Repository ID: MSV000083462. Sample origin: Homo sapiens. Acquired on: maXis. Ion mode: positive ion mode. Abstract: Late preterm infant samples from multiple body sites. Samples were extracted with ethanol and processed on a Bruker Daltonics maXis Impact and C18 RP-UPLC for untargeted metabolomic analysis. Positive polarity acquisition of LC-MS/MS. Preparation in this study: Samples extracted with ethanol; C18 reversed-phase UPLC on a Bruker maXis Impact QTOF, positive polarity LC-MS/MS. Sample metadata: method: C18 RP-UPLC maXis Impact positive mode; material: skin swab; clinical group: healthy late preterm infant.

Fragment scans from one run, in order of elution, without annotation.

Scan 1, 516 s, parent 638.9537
117.089/100.0;157.101/50.6;175.132/73.6;309.277/46.6;325.199/65.2;337.105/69.1;447.292/52.2;505.331/54.5;563.371/44.7;621.418/39.9

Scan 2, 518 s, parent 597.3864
261.131/3.8;447.287/2.6;574.380/4.4;574.891/8.9;594.404/2.8;595.399/4.1;597.388/100.0

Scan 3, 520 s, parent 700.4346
89.060/8.4;133.085/12.6;144.077/12.4;166.089/7.8;177.111/7.8;337.106/6.4;377.216/5.3;697.444/10.9;698.456/5.8;700.437/100.0

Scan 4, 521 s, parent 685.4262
133.084/8.3;144.078/10.4;177.112/7.6;366.142/4.4;377.212/6.1;640.425/8.4;640.929/6.6;683.406/12.4;683.473/5.0;685.426/100.0

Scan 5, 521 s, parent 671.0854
89.061/4.9;133.087/6.6;144.077/8.5;188.101/4.9;221.134/4.8;421.230/4.2;667.509/4.7;668.413/4.1;669.411/5.0;671.084/100.0

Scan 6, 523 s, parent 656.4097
117.091/11.3;133.086/5.0;177.112/5.2;337.103/16.3;338.104/19.8;339.109/16.1;389.249/4.9;447.300/4.9;653.430/6.4;656.409/100.0

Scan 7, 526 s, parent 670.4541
175.136/0.9;186.126/1.1;389.248/1.2;447.286/1.2;505.332/1.2;612.385/1.3;612.714/1.0;667.411/1.0;667.512/1.8;670.455/100.0

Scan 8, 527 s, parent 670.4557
117.091/1.7;175.135/1.1;331.208/1.1;389.252/1.0;447.293/1.1;505.334/1.1;612.384/1.0;621.424/1.0;667.400/1.1;670.456/100.0

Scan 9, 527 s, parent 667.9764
117.092/38.3;175.133/67.7;186.123/69.3;313.197/42.9;389.251/100.0;447.291/47.2;505.333/60.5;563.378/61.1;612.388/40.3;621.416/47.2

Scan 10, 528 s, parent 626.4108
478.993/3.6;541.009/9.4;559.019/3.8;622.028/3.4;623.032/100.0;624.032/24.1;626.411/27.7

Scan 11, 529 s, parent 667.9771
117.091/100.0;175.133/67.3;331.211/26.8;389.249/66.9;407.200/29.0;447.293/65.4;505.334/40.1;563.376/50.5;564.371/28.5;621.414/45.3

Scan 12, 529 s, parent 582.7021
89.058/6.3;133.085/6.2;144.075/10.2;188.102/7.5;333.182/9.3;507.261/5.9;558.011/13.1;579.356/6.8;580.352/9.9;582.701/100.0

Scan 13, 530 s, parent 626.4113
541.009/10.1;559.016/4.2;622.029/3.7;623.033/100.0;624.035/26.3;626.409/16.5

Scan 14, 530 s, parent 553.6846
89.060/7.8;144.079/9.8;177.112/10.7;217.099/9.7;333.189/12.0;550.631/30.5;551.348/11.1;551.628/18.8;551.816/6.7;553.685/100.0

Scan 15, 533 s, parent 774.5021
89.060/1.9;133.084/4.4;144.076/1.9;166.088/1.9;177.112/3.5;337.104/8.5;459.324/31.0;460.325/7.4;461.328/1.8;774.501/100.0

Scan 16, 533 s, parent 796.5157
133.086/3.7;144.075/3.5;166.090/3.6;337.113/5.2;365.137/7.2;459.325/7.3;792.570/4.3;793.570/4.9;794.495/3.7;796.513/100.0

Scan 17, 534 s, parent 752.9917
133.085/4.5;144.075/2.2;166.091/2.8;177.111/4.5;337.106/2.4;377.212/2.6;670.449/3.0;750.004/2.3;750.490/2.7;752.989/100.0

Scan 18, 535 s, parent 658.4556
115.075/45.8;117.093/10.4;311.183/11.1;387.237/10.9;389.249/11.2;447.291/12.5;655.428/100.0;655.933/64.5;656.434/26.8;656.929/12.2

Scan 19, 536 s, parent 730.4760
133.087/4.3;144.077/3.1;188.105/2.2;421.235/2.2;726.833/1.4;727.449/3.7;727.934/1.7;728.486/1.8;728.948/1.4;730.474/100.0

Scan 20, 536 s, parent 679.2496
117.090/3.6;175.133/4.0;337.104/45.5;338.106/9.2;365.135/100.0;366.138/19.8

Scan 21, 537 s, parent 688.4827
117.091/7.6;175.131/4.9;233.172/3.3;389.250/6.0;447.294/8.1;505.331/4.1;563.374/6.5;621.416/3.6;686.448/100.0;686.949/64.2

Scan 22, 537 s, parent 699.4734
117.090/2.0;157.105/1.0;175.133/1.2;389.248/1.8;447.296/1.0;505.338/1.2;563.381/0.9;617.456/1.1;679.459/1.0;699.474/100.0

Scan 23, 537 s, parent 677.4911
87.045/3.7;108.086/6.3;117.091/7.4;137.107/3.5;157.123/4.9;175.132/7.3;337.103/53.7;338.107/7.3;365.136/100.0;366.138/22.7

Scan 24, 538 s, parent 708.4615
115.075/4.2;117.090/6.5;144.075/4.0;365.135/84.9;366.139/19.2;367.143/4.8;705.457/8.4;705.955/6.5;706.465/8.3;708.461/100.0

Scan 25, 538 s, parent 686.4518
117.091/13.8;175.131/6.4;331.209/5.2;389.251/11.6;447.293/12.2;505.332/10.0;563.375/10.1;621.416/5.8;679.454/5.9;686.447/100.0

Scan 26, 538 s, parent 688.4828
117.091/18.8;175.132/17.4;331.206/10.5;389.248/19.1;447.291/24.9;505.333/18.9;563.374/16.6;621.417/12.2;686.449/100.0;686.949/68.2

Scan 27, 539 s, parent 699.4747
117.091/1.3;157.103/1.0;175.131/1.7;389.249/1.5;447.292/1.6;505.335/1.9;563.374/1.0;621.419/1.0;679.459/0.7;699.474/100.0

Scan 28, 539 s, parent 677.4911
87.045/6.2;108.086/15.2;117.090/12.5;157.122/9.5;175.131/11.9;233.174/5.1;337.102/43.6;338.109/6.9;365.135/100.0;366.137/19.4

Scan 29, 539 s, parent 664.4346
89.060/1.7;115.077/1.7;133.087/1.6;144.077/2.3;166.090/3.1;177.112/2.4;661.428/3.5;661.898/1.7;662.438/1.6;664.435/100.0

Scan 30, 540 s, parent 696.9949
117.092/45.4;186.121/49.2;233.174/42.1;313.196/33.4;389.247/73.5;447.290/100.0;505.329/56.4;563.370/46.9;621.418/42.7;679.455/32.3

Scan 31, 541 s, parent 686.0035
117.090/71.6;175.132/46.8;233.173/33.2;331.208/41.2;389.249/73.0;447.292/100.0;505.333/70.6;563.376/63.3;621.417/46.0;679.458/44.5

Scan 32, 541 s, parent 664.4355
325.197/3.7;365.134/6.6;661.461/3.5;661.903/4.5;662.429/15.1;662.931/6.1;664.436/100.0

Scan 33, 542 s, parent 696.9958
117.092/56.5;384.326/100.0;389.246/43.1;401.350/48.2;447.292/58.8;505.335/50.4;665.595/37.8;679.458/38.4;693.448/41.2;694.463/38.2

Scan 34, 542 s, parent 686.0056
115.075/73.6;117.091/76.7;175.132/57.1;331.210/41.8;389.251/81.6;447.291/100.0;505.334/76.3;563.374/69.3;621.420/55.1;679.459/41.7

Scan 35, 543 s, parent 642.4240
87.045/15.0;115.076/4.3;133.084/5.2;233.177/5.4;325.197/7.2;326.198/4.4;337.106/7.6;475.288/5.3;640.404/6.1;642.422/100.0

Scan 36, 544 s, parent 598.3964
144.074/1.9;365.134/2.1;595.365/2.1;598.396/100.0

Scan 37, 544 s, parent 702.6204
365.135/6.3;384.326/33.8;385.329/8.7;401.352/15.9;665.596/9.6;698.968/17.5;699.474/100.0;699.975/69.8;700.477/37.8;700.978/12.6

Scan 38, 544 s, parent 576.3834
133.084/2.8;233.078/2.2;261.108/10.9;337.101/19.4;338.105/2.5;365.134/8.9;573.353/3.0;574.382/5.0;574.878/2.1;576.383/100.0

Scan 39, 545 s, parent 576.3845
261.109/15.6;337.101/36.5;338.104/7.8;365.133/11.8;366.142/4.2;504.656/3.4;573.163/3.9;573.370/6.1;573.421/5.9;576.383/100.0

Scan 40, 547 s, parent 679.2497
115.076/3.4;117.089/4.7;337.105/45.3;338.110/7.4;365.135/100.0;366.139/20.7;381.383/9.4;645.625/9.3;646.639/3.6;677.441/8.0

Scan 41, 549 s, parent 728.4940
117.090/1.7;389.249/1.5;447.294/2.7;505.333/1.7;724.964/2.0;725.489/9.8;725.829/8.8;726.166/4.9;726.503/2.6;728.495/100.0

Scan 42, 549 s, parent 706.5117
87.045/15.0;108.085/24.3;115.075/13.6;117.090/30.7;157.121/16.9;175.133/25.8;365.135/100.0;366.136/18.8;702.951/13.8;703.537/14.1

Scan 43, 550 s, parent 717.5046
117.090/95.4;175.133/61.9;233.175/31.2;331.207/32.3;389.250/77.1;447.292/100.0;505.333/73.4;563.376/73.5;621.416/48.8;679.455/51.8

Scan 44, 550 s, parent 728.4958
389.250/1.3;447.294/1.3;505.330/1.3;563.377/1.5;724.964/1.6;725.491/5.0;725.829/3.8;726.160/1.9;726.493/1.7;728.494/100.0

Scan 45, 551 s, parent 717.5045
117.091/96.7;175.132/56.9;233.173/37.0;331.207/38.3;389.250/88.8;447.291/100.0;505.332/81.1;563.373/61.6;621.417/53.0;679.456/53.2

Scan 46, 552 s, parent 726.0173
117.091/56.7;157.103/40.9;175.132/69.9;389.251/90.9;447.294/82.1;505.331/72.6;563.376/100.0;621.418/68.3;679.461/37.9;724.459/72.4

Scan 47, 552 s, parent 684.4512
338.106/4.3;365.134/5.5;366.142/8.8;367.141/6.3;381.379/11.4;645.622/6.3;646.628/5.6;661.445/4.5;680.938/5.3;684.451/100.0

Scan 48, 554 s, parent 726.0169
117.090/39.3;175.131/32.2;186.123/32.2;337.102/63.0;389.253/57.4;447.291/100.0;505.332/53.5;621.424/31.8;724.123/40.9;724.454/45.0

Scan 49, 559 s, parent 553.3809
550.624/16.2;551.353/4.0;551.628/5.4;553.381/100.0

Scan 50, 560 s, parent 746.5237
117.090/90.4;175.132/71.4;233.175/49.9;331.210/41.1;389.252/75.5;447.293/100.0;505.333/94.6;563.377/60.1;621.417/63.0;679.457/63.5

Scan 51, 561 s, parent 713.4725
115.075/6.6;117.091/4.6;157.121/3.0;447.291/3.2;505.330/3.5;563.377/2.4;621.422/2.6;690.464/3.8;711.427/2.8;713.472/100.0

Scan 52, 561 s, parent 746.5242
117.091/85.2;175.131/70.8;233.174/43.9;389.251/100.0;447.291/90.7;505.335/81.8;563.374/70.1;621.416/69.5;679.460/54.0;737.501/36.6

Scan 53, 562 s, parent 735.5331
87.045/24.5;99.081/20.7;108.086/65.0;115.075/53.3;117.091/100.0;137.107/39.0;157.122/38.8;166.127/15.9;175.133/85.6;233.174/35.6

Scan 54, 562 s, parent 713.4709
108.085/3.1;115.076/3.5;337.105/3.2;389.254/3.8;447.289/3.1;563.374/2.8;690.469/3.1;690.974/2.6;711.418/3.4;713.471/100.0

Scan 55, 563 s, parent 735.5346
87.045/37.5;99.081/41.5;108.086/80.5;115.075/59.4;117.091/100.0;137.107/34.0;157.122/49.2;166.125/20.2;175.132/86.9;233.173/40.7

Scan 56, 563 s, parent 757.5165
117.091/1.2;175.131/1.0;186.124/1.0;389.249/1.6;447.292/2.1;505.335/1.7;563.379/1.1;621.415/1.1;679.463/1.2;757.516/100.0

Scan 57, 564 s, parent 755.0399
117.091/64.2;157.104/34.7;175.133/47.4;186.126/44.2;389.249/71.9;447.291/100.0;505.335/93.1;563.375/78.8;621.421/73.3;679.460/42.7

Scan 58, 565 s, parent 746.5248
115.075/40.6;117.091/63.4;175.132/57.8;389.250/78.4;447.292/100.0;505.335/89.4;563.376/66.3;621.417/69.6;679.459/46.6;737.498/38.8

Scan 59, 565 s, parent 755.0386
117.090/83.5;175.133/77.1;186.120/50.9;389.251/78.2;447.291/90.4;505.332/100.0;563.377/85.9;621.415/56.9;679.461/67.6;737.506/48.9

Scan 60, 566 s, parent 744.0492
115.075/47.5;117.090/63.8;175.132/48.5;389.251/77.0;447.291/100.0;505.332/73.5;563.375/61.3;621.417/55.8;679.457/50.8;737.497/35.1

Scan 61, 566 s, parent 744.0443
115.075/69.3;117.090/82.0;175.132/53.9;389.249/84.0;447.292/100.0;505.334/75.0;563.375/66.5;621.416/64.7;679.459/56.3;737.499/41.6

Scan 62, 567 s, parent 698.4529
87.046/5.5;337.103/4.2;384.326/8.2;401.350/4.0;416.238/2.9;475.286/4.4;533.325/3.5;665.599/3.4;675.461/3.1;698.450/100.0

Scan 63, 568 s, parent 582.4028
393.971/1.7;558.016/7.3;579.345/8.2;580.360/2.3;582.402/100.0

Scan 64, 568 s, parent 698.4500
87.044/4.3;101.061/6.7;384.325/10.3;401.357/4.7;649.433/4.3;675.450/8.6;695.448/4.3;698.450/100.0

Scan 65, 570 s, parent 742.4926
115.076/12.0;117.091/8.2;175.132/6.6;387.234/6.8;445.274/6.1;447.294/9.5;505.334/12.6;621.419/5.5;679.458/9.2;742.493/100.0

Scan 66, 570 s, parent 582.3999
337.099/1.1;558.017/6.2;579.289/1.2;579.353/3.0;580.351/2.4;582.402/100.0

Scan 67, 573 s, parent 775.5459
117.090/100.0;175.132/60.6;233.174/43.6;389.250/79.2;447.293/83.2;505.333/95.8;563.372/84.6;621.418/63.9;679.458/61.7;737.500/43.6

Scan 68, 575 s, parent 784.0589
117.090/68.4;175.133/42.2;233.174/39.7;389.249/76.3;447.293/100.0;505.335/95.6;563.376/61.7;621.416/70.7;679.458/73.1;737.496/39.6

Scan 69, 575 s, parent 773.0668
117.091/69.9;175.132/60.8;233.174/34.9;389.249/79.2;447.291/100.0;505.333/91.2;563.375/76.3;621.416/62.5;679.460/55.7;737.499/37.5

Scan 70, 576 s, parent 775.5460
117.090/74.4;175.132/53.4;233.173/40.5;389.250/77.9;447.293/100.0;505.333/87.4;563.375/64.6;621.418/66.9;679.458/54.8;737.500/41.3

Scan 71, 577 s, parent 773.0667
115.075/43.3;117.091/74.2;175.132/59.8;389.250/63.9;447.292/100.0;505.334/74.4;563.375/66.9;621.417/67.9;679.458/53.9;737.499/36.0

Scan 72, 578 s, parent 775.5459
115.075/46.9;117.091/69.2;175.132/65.0;186.123/45.7;389.249/91.0;447.291/100.0;505.333/99.0;563.376/71.8;621.417/78.6;679.459/65.3

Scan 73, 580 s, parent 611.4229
173.153/1.5;423.360/4.8;425.369/1.4;611.423/100.0

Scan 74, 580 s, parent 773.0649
115.075/18.7;117.091/19.2;175.133/15.3;389.250/26.6;447.291/27.5;505.331/24.9;563.374/22.1;621.416/19.5;679.459/19.3;771.512/100.0

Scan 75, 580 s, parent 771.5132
115.075/17.1;117.090/20.6;389.250/17.0;445.276/10.2;447.292/23.9;505.332/20.3;563.374/18.1;621.415/14.7;679.456/15.2;771.512/100.0

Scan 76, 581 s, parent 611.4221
115.110/1.0;173.155/0.9;423.365/1.4;424.359/1.5;611.421/100.0

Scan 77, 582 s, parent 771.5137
115.075/10.8;117.090/6.7;175.132/8.3;389.251/5.3;447.289/11.0;505.331/12.6;563.376/10.2;621.420/7.2;679.460/6.0;771.515/100.0

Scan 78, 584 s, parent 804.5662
117.091/82.4;175.132/85.4;233.174/58.7;389.251/83.9;447.292/100.0;505.334/76.1;563.374/76.5;621.418/72.1;679.460/68.9;737.500/53.6

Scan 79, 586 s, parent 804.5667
117.090/87.5;175.132/51.2;186.124/49.6;389.250/81.9;447.292/100.0;505.332/87.2;563.375/79.0;621.417/72.6;679.459/51.3;737.501/53.0

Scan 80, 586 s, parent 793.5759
87.045/30.9;99.081/29.8;108.086/86.9;115.075/46.1;117.090/100.0;137.106/45.6;157.121/39.5;166.128/27.5;175.132/96.8;233.173/55.7

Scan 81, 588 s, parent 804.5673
117.091/87.8;157.102/38.7;175.132/65.5;389.251/78.8;447.292/100.0;505.333/95.8;563.376/90.6;621.415/64.8;679.458/76.1;737.501/60.6

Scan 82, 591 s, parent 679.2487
337.104/49.4;338.105/9.3;365.135/100.0;366.138/20.2;677.404/3.1

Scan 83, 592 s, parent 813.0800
117.092/52.4;186.125/61.4;337.103/51.1;389.246/74.2;447.294/77.9;505.334/59.1;563.379/100.0;621.418/75.1;679.463/43.0;737.498/52.4

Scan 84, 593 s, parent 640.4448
173.148/1.1;325.199/2.3;337.100/2.2;411.362/1.4;640.443/100.0

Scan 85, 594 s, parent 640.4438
325.199/1.4;337.106/1.6;640.442/100.0

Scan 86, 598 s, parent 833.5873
117.091/100.0;175.133/79.4;233.173/58.2;389.251/85.7;447.291/91.5;505.335/93.8;563.374/96.8;621.416/66.1;679.460/75.4;737.503/68.1

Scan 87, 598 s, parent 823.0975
87.045/26.6;99.080/34.3;108.086/76.8;115.075/52.0;117.091/100.0;137.107/34.3;157.123/44.1;166.127/21.5;175.132/84.4;233.175/53.3

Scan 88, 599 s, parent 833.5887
117.091/89.1;175.132/58.3;389.251/81.5;447.292/100.0;505.334/89.4;563.374/88.5;621.418/77.6;679.460/74.2;737.499/57.5;795.540/50.0

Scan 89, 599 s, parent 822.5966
87.044/27.7;99.080/23.6;108.086/82.3;115.075/50.5;117.091/99.1;137.106/43.9;157.121/35.7;166.128/23.7;175.133/100.0;233.174/43.3

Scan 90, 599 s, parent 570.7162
155.079/2.2;174.071/3.9;203.092/4.6;204.090/1.9;232.114/4.3;249.063/3.4;389.253/1.8;447.290/2.0;505.334/2.5;570.716/100.0

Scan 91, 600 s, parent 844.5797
117.089/1.3;186.122/1.3;389.252/2.0;447.292/1.9;505.334/2.0;563.376/2.0;621.415/2.1;679.460/2.2;737.498/1.3;844.579/100.0

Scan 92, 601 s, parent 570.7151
155.078/2.3;174.071/4.3;175.070/4.2;203.091/5.4;232.114/4.1;249.062/3.4;251.061/2.3;261.130/2.9;307.102/2.7;570.716/100.0

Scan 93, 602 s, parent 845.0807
117.090/1.5;389.250/2.3;447.292/2.7;505.331/2.3;563.375/2.3;621.418/2.1;679.461/2.7;737.503/1.7;843.571/13.8;845.080/100.0

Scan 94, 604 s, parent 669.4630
325.199/1.7;365.137/2.6;667.403/7.3;669.464/100.0

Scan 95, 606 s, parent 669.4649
115.113/2.3;173.152/1.7;667.397/8.0;669.465/100.0

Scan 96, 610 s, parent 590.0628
174.072/3.7;203.092/2.6;232.111/2.5;233.108/1.7;249.062/1.7;389.252/2.9;447.294/1.9;505.333/1.9;539.274/1.7;590.063/100.0

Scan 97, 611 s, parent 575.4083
87.045/35.0;108.086/100.0;117.090/70.6;137.106/31.9;157.122/35.1;175.131/50.3;389.249/51.8;447.293/62.1;505.334/50.5;563.376/33.3

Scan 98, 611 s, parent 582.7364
117.091/36.1;371.238/33.8;380.246/68.7;389.252/73.3;409.264/58.2;438.286/69.2;447.293/100.0;467.310/42.6;496.327/36.2;505.335/43.0

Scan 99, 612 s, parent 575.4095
87.045/66.2;99.080/50.2;108.086/100.0;117.092/97.5;157.122/62.1;175.133/70.0;389.250/64.6;447.291/88.4;505.336/92.4;563.374/60.4

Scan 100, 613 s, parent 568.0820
59.054/12.2;79.066/10.5;87.045/27.1;99.081/33.1;108.085/22.0;115.076/44.0;117.090/100.0;157.123/20.3;175.132/68.3;233.176/20.8

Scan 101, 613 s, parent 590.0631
174.072/4.2;203.090/2.4;232.111/2.5;233.109/1.5;249.063/1.7;389.252/2.1;447.293/3.2;505.337/1.8;563.377/2.4;590.063/100.0

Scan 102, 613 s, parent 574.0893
108.086/77.0;115.076/37.7;117.091/100.0;157.122/51.7;175.131/49.4;233.174/42.1;389.250/63.6;447.292/92.8;505.333/54.8;563.373/37.5

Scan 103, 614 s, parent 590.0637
117.090/1.7;174.074/2.7;203.093/3.3;232.112/2.7;249.064/2.2;307.107/1.8;447.290/2.6;505.337/2.3;563.377/2.5;590.064/100.0

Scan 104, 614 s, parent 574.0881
87.046/64.7;108.086/93.9;115.075/60.4;117.090/100.0;157.122/50.1;175.133/63.8;389.253/94.3;447.293/94.9;505.334/85.3;563.377/61.9

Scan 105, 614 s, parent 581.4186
117.091/51.7;351.228/47.0;380.245/61.8;389.253/86.4;409.266/83.2;409.767/44.5;438.289/69.2;447.293/100.0;467.308/81.4;496.330/48.5

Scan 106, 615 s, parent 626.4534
478.990/3.3;541.009/8.2;622.025/3.4;623.031/100.0;624.032/25.6

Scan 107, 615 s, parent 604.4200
80.055/1.2;89.060/4.3;102.068/1.8;124.079/1.4;133.086/8.5;144.072/1.3;146.093/1.2;177.110/4.6;188.104/1.4;604.415/100.0

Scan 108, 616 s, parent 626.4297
541.008/9.7;559.023/3.4;622.034/4.0;623.030/100.0;624.032/27.6;626.428/19.9

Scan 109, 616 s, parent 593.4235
133.085/3.6;144.076/3.8;590.063/66.9;590.397/100.0;590.732/61.2;591.066/26.8;591.406/8.6

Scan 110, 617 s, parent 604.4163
89.061/3.4;102.069/1.8;124.080/1.6;133.086/6.6;144.076/2.5;177.110/1.8;365.139/1.4;389.254/1.6;467.309/1.5;604.416/100.0

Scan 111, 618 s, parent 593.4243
133.087/4.2;177.115/3.7;590.065/83.1;590.399/100.0;590.732/62.3;591.066/27.3;591.400/11.0

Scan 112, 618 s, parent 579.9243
117.091/59.3;133.085/61.2;380.248/50.7;389.250/67.7;409.266/59.4;438.287/53.6;447.292/100.0;467.304/64.1;505.335/45.2;525.345/50.2

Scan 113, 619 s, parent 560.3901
89.060/2.5;102.068/0.8;124.081/1.1;133.085/6.4;144.078/2.7;166.086/0.8;177.113/3.2;188.103/1.1;525.289/1.9;560.390/100.0

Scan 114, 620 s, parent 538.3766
89.061/4.0;133.087/5.9;282.277/4.3;318.793/4.7;336.803/6.5;354.809/4.2;381.803/8.0;426.792/5.2;489.806/4.7;538.375/100.0

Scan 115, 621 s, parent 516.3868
89.061/100.0;102.068/27.3;111.072/35.7;133.084/76.3;149.061/24.7;177.112/25.6

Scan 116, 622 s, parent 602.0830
351.225/37.3;380.244/50.2;389.250/51.5;409.265/58.4;438.289/69.2;438.788/36.4;447.292/100.0;467.310/57.8;496.329/37.7;505.334/58.6

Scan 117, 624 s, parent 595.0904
87.045/50.9;99.081/52.3;108.086/100.0;115.076/62.5;117.091/97.8;175.133/65.0;389.252/70.3;447.291/68.0;505.333/70.4;563.374/50.0

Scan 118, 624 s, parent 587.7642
87.044/57.8;99.080/34.4;108.085/17.2;115.076/47.1;117.092/100.0;157.121/21.2;175.132/69.2;233.178/18.8;558.015/37.2;586.046/20.6
